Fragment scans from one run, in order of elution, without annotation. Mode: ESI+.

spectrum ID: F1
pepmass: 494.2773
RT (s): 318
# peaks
1) 162.0911 (20)
2) 398.2760 (55)
3) 399.2790 (12)
4) 400.2733 (14)
5) 426.2719 (19)
6) 434.2536 (100)
7) 435.2568 (27)
8) 436.2515 (67)
9) 462.2493 (40)
10) 464.2465 (27)

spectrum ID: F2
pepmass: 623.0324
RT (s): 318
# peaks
1) 331.9441 (11)
2) 393.9639 (18)
3) 413.9717 (11)
4) 415.9666 (11)
5) 455.9825 (18)
6) 475.9901 (19)
7) 477.9860 (37)
8) 540.0042 (92)
9) 558.0151 (31)
10) 623.0314 (100)

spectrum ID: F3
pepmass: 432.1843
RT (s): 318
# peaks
1) 126.0118 (7)
2) 169.0341 (13)
3) 182.0438 (7)
4) 338.1595 (4)
5) 360.2273 (6)
6) 396.2057 (100)
7) 397.2094 (28)
8) 398.2031 (32)
9) 399.2050 (5)
10) 432.1833 (65)

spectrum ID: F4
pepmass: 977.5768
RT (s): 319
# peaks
1) 364.3139 (21)
2) 434.2533 (8)
3) 446.3196 (100)
4) 447.3228 (28)
5) 482.2964 (29)
6) 483.2986 (10)
7) 484.2961 (10)
8) 516.2596 (25)
9) 517.2626 (7)
10) 518.2570 (15)

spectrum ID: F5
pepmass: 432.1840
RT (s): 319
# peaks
1) 126.0115 (8)
2) 169.0348 (15)
3) 182.0440 (8)
4) 338.1617 (5)
5) 360.2271 (6)
6) 396.2057 (100)
7) 397.2090 (25)
8) 398.2036 (33)
9) 399.2065 (6)
10) 432.1836 (61)

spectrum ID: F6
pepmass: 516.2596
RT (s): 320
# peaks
1) 398.2762 (61)
2) 399.2797 (15)
3) 400.2740 (18)
4) 434.2534 (100)
5) 435.2574 (26)
6) 436.2515 (62)
7) 437.2539 (10)
8) 438.2498 (4)
9) 480.2814 (9)
10) 516.2595 (8)

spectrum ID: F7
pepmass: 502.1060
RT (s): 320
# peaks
1) 422.2224 (17)
2) 428.1522 (100)
3) 429.1549 (26)
4) 430.1501 (61)
5) 464.1302 (96)
6) 465.1318 (28)
7) 466.1276 (89)
8) 467.1312 (22)
9) 468.1250 (24)
10) 500.1226 (19)

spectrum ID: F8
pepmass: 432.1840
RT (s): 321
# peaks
1) 126.0118 (10)
2) 169.0345 (15)
3) 182.0439 (8)
4) 338.1611 (6)
5) 360.2279 (7)
6) 396.2058 (100)
7) 397.2094 (26)
8) 398.2033 (33)
9) 399.2065 (5)
10) 432.1835 (56)

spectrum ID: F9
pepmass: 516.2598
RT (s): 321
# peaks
1) 398.2758 (67)
2) 399.2791 (16)
3) 400.2736 (18)
4) 434.2534 (100)
5) 435.2567 (27)
6) 436.2512 (64)
7) 437.2534 (11)
8) 438.2505 (4)
9) 480.2807 (10)
10) 516.2574 (8)

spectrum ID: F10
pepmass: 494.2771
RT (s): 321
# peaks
1) 162.0914 (21)
2) 398.2756 (67)
3) 399.2779 (17)
4) 400.2741 (21)
5) 426.2712 (24)
6) 434.2535 (100)
7) 435.2567 (25)
8) 436.2509 (68)
9) 462.2490 (38)
10) 464.2461 (26)

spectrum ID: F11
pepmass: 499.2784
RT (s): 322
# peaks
1) 398.2754 (30)
2) 400.2740 (48)
3) 428.1524 (82)
4) 430.1493 (38)
5) 436.2511 (98)
6) 437.2553 (42)
7) 438.2482 (36)
8) 464.1300 (100)
9) 464.2467 (37)
10) 466.1275 (67)

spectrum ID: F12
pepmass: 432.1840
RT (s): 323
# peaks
1) 126.0116 (8)
2) 169.0347 (13)
3) 182.0435 (8)
4) 338.1613 (5)
5) 360.2271 (5)
6) 396.2057 (100)
7) 397.2089 (25)
8) 398.2030 (32)
9) 399.2062 (5)
10) 432.1835 (58)

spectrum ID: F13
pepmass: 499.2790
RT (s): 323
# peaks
1) 398.2763 (15)
2) 400.2728 (23)
3) 428.1524 (89)
4) 429.1556 (19)
5) 430.1497 (43)
6) 436.2506 (20)
7) 464.1300 (100)
8) 465.1327 (18)
9) 466.1270 (52)
10) 467.2506 (12)

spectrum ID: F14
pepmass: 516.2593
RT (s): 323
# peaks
1) 362.2990 (11)
2) 398.2757 (100)
3) 399.2785 (22)
4) 400.2740 (32)
5) 401.2758 (6)
6) 434.2538 (22)
7) 435.2575 (6)
8) 436.2520 (12)
9) 480.2816 (17)
10) 482.2800 (6)

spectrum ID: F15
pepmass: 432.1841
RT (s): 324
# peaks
1) 126.0115 (9)
2) 169.0346 (15)
3) 182.0436 (8)
4) 338.1624 (5)
5) 360.2281 (6)
6) 396.2058 (100)
7) 397.2093 (27)
8) 398.2038 (33)
9) 399.2072 (6)
10) 432.1840 (57)

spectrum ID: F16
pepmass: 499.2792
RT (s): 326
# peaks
1) 331.1223 (21)
2) 364.3081 (24)
3) 398.2755 (36)
4) 399.1879 (37)
5) 400.2737 (100)
6) 401.2809 (23)
7) 428.2697 (37)
8) 459.3177 (52)
9) 460.3236 (26)
10) 499.2795 (23)

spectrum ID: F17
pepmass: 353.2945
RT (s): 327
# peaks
1) 95.0542 (4)
2) 109.0745 (4)
3) 147.0948 (3)
4) 230.1255 (2)
5) 293.1256 (2)
6) 310.2989 (4)
7) 351.1710 (4)
8) 353.2938 (100)

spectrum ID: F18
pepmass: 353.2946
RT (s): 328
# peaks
1) 81.0381 (5)
2) 105.0425 (3)
3) 107.0560 (3)
4) 109.0729 (5)
5) 148.0648 (3)
6) 156.1165 (3)
7) 353.2940 (100)

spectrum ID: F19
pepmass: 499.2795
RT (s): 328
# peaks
1) 331.1201 (38)
2) 364.3121 (72)
3) 378.3303 (29)
4) 398.2753 (45)
5) 399.2780 (26)
6) 400.2747 (85)
7) 428.2672 (40)
8) 459.3190 (100)
9) 460.3264 (42)
10) 497.3580 (20)

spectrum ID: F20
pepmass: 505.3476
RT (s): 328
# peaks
1) 247.1152 (7)
2) 248.1197 (2)
3) 293.1615 (11)
4) 294.1647 (1)
5) 422.2226 (2)
6) 459.3028 (9)
7) 460.3090 (2)
8) 503.3169 (2)
9) 503.4089 (1)
10) 505.3473 (100)

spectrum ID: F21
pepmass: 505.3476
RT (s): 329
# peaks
1) 247.1160 (9)
2) 248.1153 (2)
3) 293.1605 (10)
4) 294.1640 (2)
5) 422.2243 (1)
6) 459.3031 (9)
7) 460.3078 (2)
8) 461.3217 (1)
9) 503.3427 (1)
10) 505.3464 (100)

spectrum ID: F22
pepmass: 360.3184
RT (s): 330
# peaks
1) 103.0263 (4)
2) 105.0415 (100)
3) 106.0451 (9)
4) 122.0707 (24)
5) 256.2484 (4)
6) 360.3178 (37)

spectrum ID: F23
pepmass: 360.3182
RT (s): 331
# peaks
1) 105.0414 (100)
2) 106.0449 (8)
3) 122.0704 (17)
4) 256.2498 (5)
5) 360.3170 (25)

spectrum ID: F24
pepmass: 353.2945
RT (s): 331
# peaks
1) 73.0145 (3)
2) 93.0436 (3)
3) 121.0769 (3)
4) 133.0742 (3)
5) 135.0917 (3)
6) 158.0922 (3)
7) 353.2947 (100)

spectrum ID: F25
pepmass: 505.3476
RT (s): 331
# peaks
1) 247.1159 (12)
2) 248.1154 (2)
3) 293.1603 (12)
4) 294.1650 (2)
5) 422.2230 (2)
6) 459.3045 (12)
7) 460.3064 (3)
8) 503.3675 (2)
9) 503.4020 (2)
10) 505.3467 (100)

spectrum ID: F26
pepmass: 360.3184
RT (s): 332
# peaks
1) 105.0416 (100)
2) 106.0457 (7)
3) 122.0703 (16)
4) 256.2506 (5)
5) 360.3184 (22)

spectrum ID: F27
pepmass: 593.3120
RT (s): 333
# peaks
1) 169.0339 (10)
2) 178.1019 (16)
3) 386.1408 (7)
4) 533.2557 (26)
5) 534.2542 (11)
6) 551.2619 (51)
7) 552.2681 (21)
8) 558.0632 (7)
9) 575.3012 (16)
10) 593.3120 (100)

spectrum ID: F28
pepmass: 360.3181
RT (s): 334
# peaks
1) 103.0250 (3)
2) 105.0416 (100)
3) 106.0450 (8)
4) 122.0702 (15)
5) 256.2489 (5)
6) 360.3185 (28)

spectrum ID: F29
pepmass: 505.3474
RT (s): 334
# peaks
1) 109.0731 (2)
2) 247.1163 (14)
3) 248.1163 (3)
4) 293.1600 (20)
5) 294.1624 (3)
6) 459.3020 (12)
7) 460.3108 (2)
8) 503.3202 (3)
9) 503.3658 (4)
10) 505.3463 (100)

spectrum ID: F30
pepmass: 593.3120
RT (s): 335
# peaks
1) 178.1038 (10)
2) 226.2002 (10)
3) 533.2558 (18)
4) 534.2529 (7)
5) 551.2622 (54)
6) 552.2654 (22)
7) 553.2734 (9)
8) 575.2996 (11)
9) 576.3004 (6)
10) 593.3130 (100)

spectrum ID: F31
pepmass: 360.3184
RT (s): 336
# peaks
1) 103.0253 (3)
2) 105.0416 (100)
3) 106.0453 (8)
4) 122.0704 (16)
5) 256.2505 (6)
6) 360.3184 (24)

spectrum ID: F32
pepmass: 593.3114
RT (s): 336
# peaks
1) 178.1042 (9)
2) 226.2009 (18)
3) 533.2527 (20)
4) 534.2526 (8)
5) 551.2659 (53)
6) 552.2673 (19)
7) 575.3008 (12)
8) 576.3054 (8)
9) 591.4304 (8)
10) 593.3109 (100)

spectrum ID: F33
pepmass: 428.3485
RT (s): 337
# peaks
1) 95.0560 (37)
2) 109.0731 (35)
3) 111.0163 (27)
4) 121.0750 (37)
5) 135.0928 (30)
6) 366.3284 (100)
7) 367.3325 (35)
8) 374.2817 (83)
9) 392.2932 (33)
10) 428.3517 (28)

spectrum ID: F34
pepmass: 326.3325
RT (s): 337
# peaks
1) 88.0446 (2)
2) 102.0624 (2)
3) 158.1321 (1)
4) 172.1496 (2)
5) 256.2498 (39)
6) 257.2531 (9)
7) 326.3318 (100)

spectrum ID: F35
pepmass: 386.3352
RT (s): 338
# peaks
1) 95.0552 (5)
2) 105.0413 (100)
3) 106.0457 (9)
4) 121.0769 (3)
5) 122.0706 (30)
6) 148.0530 (8)
7) 190.1024 (4)
8) 386.3344 (37)

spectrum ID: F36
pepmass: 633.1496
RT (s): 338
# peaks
1) 223.0471 (7)
2) 286.9968 (5)
3) 299.0509 (6)
4) 300.0513 (6)
5) 301.0487 (7)
6) 355.0630 (10)
7) 356.0623 (9)
8) 357.0597 (19)
9) 559.2684 (6)
10) 633.1502 (100)

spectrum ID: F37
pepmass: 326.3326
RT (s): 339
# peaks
1) 88.0449 (2)
2) 102.0624 (3)
3) 158.1323 (1)
4) 256.2502 (45)
5) 257.2531 (7)
6) 326.3325 (100)

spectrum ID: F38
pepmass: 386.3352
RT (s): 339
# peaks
1) 105.0416 (100)
2) 106.0444 (8)
3) 122.0701 (21)
4) 148.0510 (4)
5) 386.3347 (34)

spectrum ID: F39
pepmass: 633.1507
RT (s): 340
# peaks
1) 223.0471 (7)
2) 284.9982 (5)
3) 286.9965 (5)
4) 299.0505 (5)
5) 301.0487 (7)
6) 355.0622 (8)
7) 356.0636 (9)
8) 357.0602 (18)
9) 358.0598 (5)
10) 633.1495 (100)

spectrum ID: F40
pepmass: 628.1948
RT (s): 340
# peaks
1) 223.0476 (47)
2) 225.0275 (24)
3) 281.0387 (13)
4) 284.9984 (36)
5) 299.0506 (45)
6) 355.0621 (100)
7) 356.0625 (36)
8) 357.0595 (20)
9) 359.0217 (30)
10) 371.0929 (19)

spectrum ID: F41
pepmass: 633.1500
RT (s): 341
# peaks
1) 223.0468 (8)
2) 225.0425 (5)
3) 284.9978 (5)
4) 299.0516 (6)
5) 301.0498 (7)
6) 355.0608 (9)
7) 356.0626 (8)
8) 357.0604 (16)
9) 358.0614 (5)
10) 633.1503 (100)

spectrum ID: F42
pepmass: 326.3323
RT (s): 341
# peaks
1) 88.0449 (2)
2) 102.0628 (3)
3) 116.0812 (2)
4) 158.1310 (2)
5) 256.2501 (47)
6) 257.2547 (6)
7) 326.3322 (100)

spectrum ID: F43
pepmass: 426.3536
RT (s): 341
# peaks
1) 102.0626 (4)
2) 144.0784 (4)
3) 162.0912 (9)
4) 366.3293 (100)
5) 367.3327 (26)
6) 368.3345 (3)
7) 394.3250 (38)
8) 395.3285 (11)
9) 426.3507 (4)

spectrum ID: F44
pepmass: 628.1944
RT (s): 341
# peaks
1) 223.0474 (50)
2) 225.0275 (22)
3) 284.9973 (36)
4) 299.0509 (44)
5) 300.0507 (13)
6) 355.0616 (100)
7) 356.0627 (34)
8) 357.0604 (18)
9) 359.0206 (26)
10) 371.0933 (20)

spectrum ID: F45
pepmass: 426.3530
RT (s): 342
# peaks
1) 102.0620 (4)
2) 144.0785 (4)
3) 162.0911 (8)
4) 352.3127 (3)
5) 366.3290 (100)
6) 367.3320 (27)
7) 368.3358 (4)
8) 394.3250 (39)
9) 395.3285 (11)
10) 426.3519 (4)

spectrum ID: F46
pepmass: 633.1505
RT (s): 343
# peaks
1) 223.0480 (9)
2) 284.9980 (5)
3) 286.9962 (6)
4) 299.0514 (6)
5) 301.0493 (7)
6) 355.0619 (9)
7) 356.0628 (9)
8) 357.0600 (18)
9) 361.0176 (5)
10) 633.1509 (100)

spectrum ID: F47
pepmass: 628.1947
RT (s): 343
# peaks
1) 223.0476 (53)
2) 225.0279 (23)
3) 284.9976 (39)
4) 299.0510 (44)
5) 300.0505 (12)
6) 355.0618 (100)
7) 356.0626 (36)
8) 357.0604 (19)
9) 359.0205 (23)
10) 371.0932 (21)

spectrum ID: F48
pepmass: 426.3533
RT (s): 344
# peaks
1) 102.0629 (6)
2) 144.0784 (4)
3) 162.0909 (9)
4) 352.3133 (4)
5) 366.3289 (100)
6) 367.3326 (27)
7) 368.3352 (5)
8) 394.3254 (38)
9) 395.3283 (11)
10) 426.3516 (5)

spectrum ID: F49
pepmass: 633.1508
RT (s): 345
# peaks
1) 223.0476 (9)
2) 225.0419 (5)
3) 286.9962 (6)
4) 299.0507 (5)
5) 301.0482 (6)
6) 355.0614 (9)
7) 356.0626 (8)
8) 357.0605 (20)
9) 358.0599 (5)
10) 633.1498 (100)

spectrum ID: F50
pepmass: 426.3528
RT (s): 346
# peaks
1) 102.0626 (4)
2) 135.0920 (3)
3) 162.0906 (8)
4) 352.3135 (3)
5) 366.3291 (100)
6) 367.3327 (27)
7) 368.3355 (4)
8) 394.3249 (36)
9) 395.3282 (11)
10) 426.3531 (3)

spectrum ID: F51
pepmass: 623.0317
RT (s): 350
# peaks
1) 331.9452 (10)
2) 393.9645 (17)
3) 413.9723 (11)
4) 415.9666 (11)
5) 455.9840 (17)
6) 475.9894 (18)
7) 477.9862 (31)
8) 540.0042 (83)
9) 558.0142 (27)
10) 623.0316 (100)

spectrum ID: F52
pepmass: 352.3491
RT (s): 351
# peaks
1) 88.0814 (14)
2) 95.0562 (9)
3) 105.0404 (10)
4) 135.0908 (10)
5) 145.0786 (7)
6) 156.1154 (11)
7) 170.1328 (18)
8) 184.1505 (18)
9) 198.1680 (8)
10) 352.3488 (100)

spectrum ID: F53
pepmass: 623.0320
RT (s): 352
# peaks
1) 393.9637 (16)
2) 413.9696 (9)
3) 415.9663 (10)
4) 455.9836 (14)
5) 475.9903 (18)
6) 477.9857 (29)
7) 540.0040 (84)
8) 541.0075 (9)
9) 558.0159 (27)
10) 623.0314 (100)

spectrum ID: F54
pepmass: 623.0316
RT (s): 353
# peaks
1) 331.9451 (13)
2) 393.9641 (22)
3) 413.9708 (14)
4) 415.9666 (14)
5) 455.9825 (19)
6) 475.9897 (21)
7) 477.9861 (36)
8) 540.0040 (95)
9) 558.0150 (30)
10) 623.0320 (100)

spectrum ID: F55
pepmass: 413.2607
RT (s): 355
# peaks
1) 105.0415 (5)
2) 133.0761 (4)
3) 159.0942 (6)
4) 170.9836 (9)
5) 188.9975 (23)
6) 193.1030 (4)
7) 301.1306 (66)
8) 302.1331 (10)
9) 411.3389 (10)
10) 413.2600 (100)

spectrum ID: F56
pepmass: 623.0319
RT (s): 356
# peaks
1) 393.9643 (16)
2) 413.9711 (13)
3) 415.9664 (11)
4) 455.9831 (16)
5) 475.9895 (18)
6) 477.9856 (31)
7) 540.0038 (80)
8) 541.0071 (9)
9) 558.0152 (26)
10) 623.0312 (100)

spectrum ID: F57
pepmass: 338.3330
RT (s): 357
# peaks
1) 83.0541 (100)
2) 95.0553 (58)
3) 97.0342 (57)
4) 97.0717 (95)
5) 107.0575 (71)
6) 109.0728 (64)
7) 121.0747 (91)
8) 135.0919 (90)
9) 149.1099 (63)
10) 338.3325 (82)

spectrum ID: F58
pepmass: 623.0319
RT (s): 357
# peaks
1) 393.9642 (17)
2) 413.9703 (11)
3) 415.9672 (12)
4) 455.9829 (16)
5) 475.9897 (19)
6) 477.9844 (32)
7) 540.0032 (86)
8) 541.0073 (11)
9) 558.0150 (28)
10) 623.0315 (100)

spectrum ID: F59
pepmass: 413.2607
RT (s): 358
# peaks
1) 95.0557 (3)
2) 105.0412 (9)
3) 121.0744 (3)
4) 159.0955 (5)
5) 170.9846 (12)
6) 188.9973 (24)
7) 199.1302 (3)
8) 301.1292 (56)
9) 302.1331 (10)
10) 413.2599 (100)

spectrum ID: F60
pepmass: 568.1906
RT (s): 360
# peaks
1) 223.0471 (38)
2) 225.0270 (22)
3) 237.0642 (100)
4) 238.0651 (22)
5) 281.0388 (28)
6) 284.9983 (32)
7) 299.0506 (87)
8) 300.0511 (23)
9) 355.0616 (58)
10) 356.0628 (23)

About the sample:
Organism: Moorena bouillonii
Instrument: impact HD
Setting: Saipan
Latitude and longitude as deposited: 15.16 N, 145.70 E
Shrimp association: shrimp
Extract: dichloromethane-methanol (2:1)
Material: cyanobacterial biomass
Study: Moorena bouillonii extracts
Keywords: Cyanobacterium, Moorena bouillonii
Accession: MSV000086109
